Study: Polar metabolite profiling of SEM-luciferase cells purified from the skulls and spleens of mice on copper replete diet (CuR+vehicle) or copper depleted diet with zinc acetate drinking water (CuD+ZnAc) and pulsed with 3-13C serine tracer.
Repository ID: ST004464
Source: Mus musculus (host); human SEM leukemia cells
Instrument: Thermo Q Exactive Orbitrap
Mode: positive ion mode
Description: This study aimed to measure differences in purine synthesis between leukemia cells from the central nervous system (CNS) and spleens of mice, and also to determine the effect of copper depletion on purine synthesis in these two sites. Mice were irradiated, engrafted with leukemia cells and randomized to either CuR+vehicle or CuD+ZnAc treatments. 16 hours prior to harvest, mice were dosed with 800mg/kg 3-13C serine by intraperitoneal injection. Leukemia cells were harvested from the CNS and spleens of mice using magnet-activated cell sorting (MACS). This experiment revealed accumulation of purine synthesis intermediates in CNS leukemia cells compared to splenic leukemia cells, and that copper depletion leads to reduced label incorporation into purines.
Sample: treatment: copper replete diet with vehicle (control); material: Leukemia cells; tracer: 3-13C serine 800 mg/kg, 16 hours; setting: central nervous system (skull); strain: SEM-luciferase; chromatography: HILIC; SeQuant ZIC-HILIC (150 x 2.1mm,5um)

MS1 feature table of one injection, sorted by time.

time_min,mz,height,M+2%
0.15,258.199,1.2e5,-
0.17,179.034,1.4e5,-
0.17,123.116,1.0e5,-
0.17,323.255,9.9e4,-
0.21,377.306,1.0e5,-
0.27,340.866,1.1e5,-
0.29,647.482,1.9e5,-
0.29,440.918,1.0e5,-
0.29,411.335,9.9e4,-
0.31,753.376,1.3e5,-
0.31,146.165,1.0e5,-
0.31,388.250,9.5e4,-
0.31,258.199,9.5e4,-
0.33,72.162,1.2e5,-
0.33,647.351,1.0e5,-
0.33,302.184,1.0e5,-
0.33,136.075,9.1e4,-
0.35,228.155,1.3e5,-
0.35,152.106,1.1e5,-
0.39,85.076,9.2e5,-
0.39,103.086,2.9e5,-
0.39,556.407,1.0e5,-
0.39,123.091,9.7e4,-
0.39,129.065,9.6e4,-
0.41,168.065,1.3e5,-
0.41,302.221,1.1e5,-
0.43,472.334,1.2e5,-
0.45,334.296,1.1e5,-
0.45,360.221,9.6e4,-
0.47,368.149,9.6e4,-
0.49,483.379,1.1e5,-
0.49,299.150,1.0e5,-
0.49,196.096,1.0e5,-
0.49,215.180,9.1e4,-
0.50,216.156,1.1e5,-
0.50,452.369,9.6e4,-
0.54,445.309,1.0e5,-
0.54,201.167,1.0e5,-
0.54,89.115,9.7e4,-
0.56,296.247,1.2e5,-
